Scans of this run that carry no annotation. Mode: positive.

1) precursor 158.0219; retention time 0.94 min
(148.004;11) / (147.004;11) /
(146.006;52) / (138.994;5) /
(138.001;10) / (136.999;33) /
(136.947;6) / (125.013;11) /
(118.004;5) / (117.000;11) /
(116.005;100) / (108.993;14) /
(108.001;14) / (107.986;5) /
(107.000;54) / (97.994;46)

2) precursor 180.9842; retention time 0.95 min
(159.005;6) / (151.933;4) /
(148.994;3) / (144.986;12) /
(143.984;3) / (142.971;6) /
(140.999;10) / (140.008;16) /
(134.979;3) / (134.921;4) /
(133.910;5) / (132.997;3) /
(131.990;3) / (122.993;4) /
(119.997;5) / (116.911;5) /
(114.988;8) / (113.994;9) /
(111.006;5) / (110.008;5) /
(106.988;5) / (102.999;10) /
(102.008;10) / (101.994;7) /
(101.003;100)

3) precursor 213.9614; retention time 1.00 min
(177.003;4) / (176.008;23) /
(147.005;9) / (146.007;86) /
(137.999;9) / (137.001;100) /
(125.010;4) / (117.004;5) /
(116.005;34) / (106.999;41) /
(97.994;20)

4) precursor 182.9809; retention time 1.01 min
(180.943;11) / (169.965;12) /
(168.962;15) / (167.949;23) /
(162.977;11) / (154.994;9) /
(153.992;15) / (153.958;7) /
(153.932;10) / (152.932;10) /
(151.957;10) / (150.950;18) /
(149.940;17) / (148.961;6) /
(147.984;7) / (145.979;25) /
(144.987;100) / (143.988;15) /
(138.972;7) / (137.968;8) /
(135.926;8) / (134.919;41) /
(123.991;77) / (123.003;9) /
(118.910;8) / (117.981;6) /
(116.908;21) / (115.985;6) /
(115.969;11) / (114.985;55) /
(113.999;6) / (113.978;6) /
(106.967;6) / (105.982;26) /
(103.003;30) / (101.004;17)

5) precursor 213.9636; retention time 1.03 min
(177.005;5) / (176.008;22) /
(147.004;13) / (146.006;100) /
(137.998;7) / (137.001;68) /
(125.011;4) / (117.002;4) /
(116.005;40) / (107.998;6) /
(106.998;31) / (97.994;14)

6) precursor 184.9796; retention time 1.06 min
(172.951;6) / (169.952;6) /
(168.957;23) / (167.951;17) /
(155.988;13) / (154.988;19) /
(153.994;11) / (153.948;12) /
(152.935;11) / (151.944;7) /
(150.954;15) / (149.942;13) /
(146.991;7) / (145.986;38) /
(144.986;100) / (144.923;7) /
(143.991;7) / (137.967;7) /
(136.980;6) / (136.922;12) /
(135.923;5) / (134.919;27) /
(133.923;7) / (132.923;9) /
(124.985;10) / (123.987;33) /
(118.979;6) / (118.928;10) /
(117.915;7) / (116.909;31) /
(115.981;12) / (114.984;57) /
(106.972;7) / (105.978;19) /
(97.967;13) / (90.950;7)

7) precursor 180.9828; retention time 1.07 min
(162.962;5) / (149.994;3) /
(144.987;8) / (143.995;6) /
(141.014;4) / (140.007;7) /
(117.998;6) / (114.004;4) /
(113.984;3) / (110.001;12) /
(102.998;18) / (102.004;18) /
(101.003;100)

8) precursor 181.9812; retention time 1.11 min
(168.967;11) / (168.951;5) /
(167.946;6) / (162.973;11) /
(153.995;20) / (152.921;11) /
(150.948;13) / (149.939;20) /
(145.980;13) / (144.988;100) /
(144.916;6) / (143.990;12) /
(141.011;6) / (140.990;6) /
(137.981;13) / (135.923;8) /
(134.921;36) / (132.926;12) /
(124.987;6) / (123.988;24) /
(122.995;6) / (116.906;9) /
(115.980;7) / (114.986;47) /
(113.983;7) / (110.987;13) /
(106.979;7) / (105.980;19) /
(102.997;42) / (102.942;7) /
(101.997;7) / (101.000;28) /
(90.952;6)

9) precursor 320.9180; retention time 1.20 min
(258.997;6) / (244.970;3) /
(242.979;8) / (241.984;5) /
(240.985;50) / (198.996;15) /
(198.979;7) / (181.985;5) /
(180.981;41) / (164.967;8) /
(163.975;4) / (162.970;100) /
(134.978;3) / (118.983;4)

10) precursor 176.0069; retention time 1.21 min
(168.961;3) / (148.001;3) /
(147.004;6) / (146.006;56) /
(138.995;3) / (137.998;12) /
(137.000;59) / (125.009;9) /
(119.913;4) / (117.998;4) /
(117.000;14) / (116.004;98) /
(108.995;4) / (107.995;8) /
(107.000;100) / (101.003;8) /
(99.987;5) / (98.992;6) /
(97.993;72) / (90.985;4)

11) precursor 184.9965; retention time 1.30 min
(167.946;9) / (166.952;5) /
(154.991;5) / (153.993;7) /
(153.960;5) / (150.953;12) /
(149.939;8) / (147.977;7) /
(146.993;6) / (145.985;23) /
(144.988;100) / (144.907;5) /
(143.989;6) / (137.973;15) /
(136.917;6) / (135.922;8) /
(134.956;7) / (134.920;30) /
(133.911;9) / (125.988;9) /
(124.985;5) / (123.991;43) /
(116.982;6) / (116.909;22) /
(115.980;5) / (114.982;28) /
(107.955;6) / (106.969;11) /
(105.980;21) / (97.974;11)

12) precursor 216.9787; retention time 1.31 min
(177.005;9) / (176.009;35) /
(148.995;4) / (148.000;4) /
(147.004;24) / (146.008;100) /
(140.999;3) / (140.011;6) /
(138.997;7) / (137.998;25) /
(137.001;54) / (136.959;3) /
(126.009;3) / (125.011;7) /
(118.001;8) / (117.001;5) /
(116.005;56) / (107.997;8) /
(106.999;41) / (99.989;4) /
(97.994;14)

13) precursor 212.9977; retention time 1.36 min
(176.009;33) / (147.007;3) /
(146.006;100) / (137.999;7) /
(137.001;70) / (136.957;4) /
(125.010;9) / (118.001;4) /
(117.002;5) / (116.005;61) /
(108.992;4) / (107.995;4) /
(106.998;41) / (98.994;7) /
(97.993;22)

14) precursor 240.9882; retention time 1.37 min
(182.975;6) / (180.984;29) /
(163.983;5) / (162.972;100) /
(116.968;11)

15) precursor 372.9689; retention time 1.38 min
(355.946;5) / (354.954;26) /
(313.940;5) / (312.964;24) /
(296.953;14) / (295.955;17) /
(294.955;100) / (292.934;15) /
(278.934;9) / (276.945;56) /
(264.931;9) / (260.923;8) /
(259.927;6) / (258.932;23) /
(246.914;8) / (234.973;6) /
(234.939;5) / (233.965;4) /
(232.953;12) / (214.937;13) /
(200.965;5) / (200.926;6) /
(198.927;8) / (186.923;5) /
(170.930;7) / (136.931;7) /
(134.979;7)

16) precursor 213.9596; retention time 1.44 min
(177.005;4) / (176.008;22) /
(147.002;11) / (146.006;69) /
(138.000;10) / (137.001;100) /
(125.011;9) / (117.000;7) /
(116.005;37) / (106.999;38) /
(97.993;11)

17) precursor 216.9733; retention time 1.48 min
(178.000;4) / (177.004;9) /
(176.006;19) / (147.004;23) /
(146.007;100) / (138.994;3) /
(137.997;15) / (136.999;74) /
(126.007;4) / (125.009;9) /
(117.001;5) / (116.004;63) /
(108.994;7) / (107.997;9) /
(106.999;49) / (99.987;6) /
(97.994;25) / (90.987;4)

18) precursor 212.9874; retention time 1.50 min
(177.006;4) / (176.005;27) /
(147.006;3) / (146.006;100) /
(137.997;3) / (136.999;73) /
(125.012;4) / (117.004;3) /
(116.005;47) / (106.999;30) /
(97.993;12) / (90.980;3)

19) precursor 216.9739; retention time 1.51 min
(178.003;6) / (177.003;7) /
(176.007;12) / (159.007;4) /
(157.009;4) / (148.002;13) /
(147.004;39) / (146.006;100) /
(140.993;4) / (140.004;5) /
(138.996;5) / (137.997;26) /
(137.000;83) / (136.866;4) /
(129.989;3) / (126.008;5) /
(125.013;9) / (117.004;25) /
(116.004;61) / (108.994;6) /
(107.994;4) / (106.999;72) /
(99.990;4) / (98.987;7) /
(97.994;19) / (90.977;4)

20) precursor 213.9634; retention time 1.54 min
(177.006;7) / (176.010;26) /
(155.017;7) / (147.006;23) /
(146.007;100) / (138.000;14) /
(137.001;92) / (125.011;9) /
(117.002;6) / (116.006;52) /
(107.997;6) / (106.999;36) /
(99.990;3) / (98.994;3) /
(97.994;24) / (89.977;3)

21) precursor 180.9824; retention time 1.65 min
(162.972;5) / (159.006;5) /
(153.953;7) / (144.989;10) /
(143.987;14) / (142.971;5) /
(141.005;6) / (140.008;15) /
(134.919;10) / (123.996;5) /
(115.982;7) / (114.983;8) /
(110.009;11) / (109.992;5) /
(102.996;14) / (102.006;11) /
(101.002;100) / (97.961;6)

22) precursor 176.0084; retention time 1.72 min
(147.004;11) / (146.007;60) /
(138.995;4) / (137.998;10) /
(137.002;52) / (125.009;7) /
(117.002;7) / (116.006;100) /
(108.995;6) / (107.998;8) /
(107.000;68) / (101.000;4) /
(99.988;7) / (98.992;8) /
(97.994;42)

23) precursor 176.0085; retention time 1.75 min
(148.006;5) / (147.006;6) /
(146.007;70) / (137.999;11) /
(137.001;47) / (125.011;19) /
(120.945;4) / (118.002;4) /
(117.002;12) / (116.006;100) /
(108.994;6) / (107.996;9) /
(107.000;87) / (101.001;7) /
(99.988;5) / (98.992;7) /
(97.994;57)

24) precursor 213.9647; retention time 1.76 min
(177.006;13) / (176.008;32) /
(147.007;24) / (146.008;100) /
(137.996;12) / (137.001;79) /
(129.989;3) / (125.011;5) /
(117.004;4) / (116.005;35) /
(115.968;3) / (108.996;3) /
(107.000;34) / (98.985;6) /
(97.994;33)

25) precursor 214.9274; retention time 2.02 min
(177.994;5) / (176.999;7) /
(176.006;24) / (147.998;4) /
(147.005;16) / (146.006;100) /
(138.996;4) / (137.999;22) /
(137.001;82) / (125.009;6) /
(117.004;6) / (116.004;57) /
(107.996;6) / (106.998;36) /
(97.994;38)

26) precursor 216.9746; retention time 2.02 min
(178.001;6) / (177.004;9) /
(176.008;14) / (157.960;3) /
(148.001;12) / (147.005;37) /
(146.950;3) / (146.005;100) /
(138.998;17) / (137.996;20) /
(136.999;85) / (129.985;4) /
(126.004;4) / (125.012;5) /
(117.999;7) / (117.001;16) /
(116.004;56) / (110.990;3) /
(107.998;10) / (106.999;38) /
(98.989;5) / (97.992;22)

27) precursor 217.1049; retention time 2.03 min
(178.005;7) / (177.008;5) /
(176.009;37) / (159.005;3) /
(148.005;8) / (147.002;23) /
(146.007;100) / (141.009;3) /
(138.997;7) / (138.959;4) /
(137.998;18) / (137.001;77) /
(136.920;4) / (125.007;9) /
(117.999;5) / (117.001;11) /
(116.005;42) / (108.995;6) /
(107.995;7) / (106.999;28) /
(99.987;5) / (98.988;4) /
(97.993;24) / (91.983;3) /
(90.978;4)

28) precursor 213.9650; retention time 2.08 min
(177.006;8) / (176.006;32) /
(147.006;20) / (146.007;83) /
(138.002;17) / (137.001;100) /
(125.012;7) / (116.006;30) /
(107.998;5) / (106.999;32) /
(97.993;21)

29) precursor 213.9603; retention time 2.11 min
(177.005;5) / (176.008;25) /
(147.006;23) / (146.007;100) /
(137.999;7) / (137.000;91) /
(125.006;8) / (116.999;4) /
(116.005;46) / (108.994;4) /
(108.001;4) / (106.999;34) /
(99.986;4) / (97.994;15) /
(90.982;3)

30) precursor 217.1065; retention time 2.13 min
(217.108;8) / (178.004;15) /
(177.004;13) / (176.009;40) /
(155.015;3) / (149.005;6) /
(148.005;15) / (147.008;38) /
(146.009;80) / (145.975;4) /
(139.999;4) / (139.000;4) /
(138.966;6) / (137.998;16) /
(137.001;100) / (136.956;4) /
(126.009;6) / (125.009;9) /
(119.994;4) / (119.913;3) /
(118.001;7) / (117.004;6) /
(116.007;74) / (109.986;3) /
(108.997;8) / (107.996;9) /
(107.001;68) / (99.994;9) /
(98.991;7) / (97.995;33) /
(90.985;6)

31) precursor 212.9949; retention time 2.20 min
(176.006;23) / (146.999;4) /
(146.006;100) / (138.000;4) /
(137.000;81) / (125.009;11) /
(118.001;3) / (116.004;42) /
(106.999;49) / (97.993;26)

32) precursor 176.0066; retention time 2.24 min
(148.002;4) / (147.004;9) /
(146.006;60) / (137.998;12) /
(136.999;88) / (125.009;8) /
(117.002;7) / (116.005;100) /
(108.993;5) / (107.997;14) /
(106.999;91) / (101.002;6) /
(99.992;6) / (98.990;11) /
(97.993;70) / (90.981;3)

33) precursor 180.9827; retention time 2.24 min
(159.014;10) / (141.005;13) /
(140.012;18) / (123.991;8) /
(119.002;11) / (102.998;24) /
(102.004;10) / (101.986;6) /
(101.002;100)

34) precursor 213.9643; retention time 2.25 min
(177.005;6) / (176.007;28) /
(147.002;6) / (146.006;100) /
(137.996;14) / (136.999;74) /
(125.012;5) / (117.002;10) /
(116.004;39) / (108.995;4) /
(107.993;8) / (106.999;41) /
(97.994;25) / (90.981;5)

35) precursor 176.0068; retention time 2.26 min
(147.999;4) / (147.001;7) /
(146.006;66) / (138.997;4) /
(137.998;13) / (137.000;52) /
(126.008;3) / (125.012;11) /
(120.954;5) / (119.904;3) /
(118.004;5) / (117.001;6) /
(116.004;100) / (108.992;6) /
(107.993;13) / (106.999;89) /
(101.001;4) / (99.988;4) /
(98.991;5) / (97.993;68) /
(90.983;4)

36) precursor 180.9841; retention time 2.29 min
(162.974;9) / (158.998;10) /
(148.992;6) / (144.984;10) /
(143.989;10) / (143.975;6) /
(141.009;13) / (140.012;19) /
(138.958;6) / (134.910;5) /
(133.001;5) / (131.989;6) /
(114.916;8) / (110.992;5) /
(109.994;11) / (103.001;25) /
(102.006;7) / (101.003;100)

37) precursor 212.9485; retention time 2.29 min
(177.008;9) / (176.008;24) /
(147.007;8) / (146.007;100) /
(138.001;5) / (137.000;82) /
(125.009;4) / (117.004;4) /
(116.005;40) / (106.999;34) /
(97.994;25)

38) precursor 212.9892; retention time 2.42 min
(177.009;3) / (176.008;34) /
(155.007;5) / (147.004;7) /
(146.169;3) / (146.007;100) /
(137.999;6) / (137.074;4) /
(136.999;95) / (125.008;8) /
(116.005;52) / (107.001;41) /
(99.988;3) / (97.992;15)

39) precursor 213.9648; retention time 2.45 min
(177.009;6) / (176.007;34) /
(155.009;4) / (147.003;15) /
(146.007;100) / (139.006;5) /
(137.997;7) / (137.001;93) /
(136.858;3) / (125.013;13) /
(117.004;6) / (116.004;36) /
(108.995;5) / (107.992;8) /
(107.001;46) / (99.990;4) /
(98.986;6) / (97.994;31)

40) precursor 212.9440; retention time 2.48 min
(195.967;4) / (176.007;24) /
(166.982;4) / (147.006;7) /
(146.007;66) / (138.004;6) /
(137.001;100) / (136.934;4) /
(125.008;11) / (117.002;3) /
(116.004;49) / (108.995;6) /
(106.998;53) / (98.995;5) /
(97.992;19) / (89.981;5)

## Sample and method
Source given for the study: Fungi
Instrument: maXis
Study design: A collection of fungal isolates from varied environments profiled by LC-MS on a maXis instrument for the GNPS platform.
Run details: method: maXis
Data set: Fungi Collection
Keywords: Fungi
Accession: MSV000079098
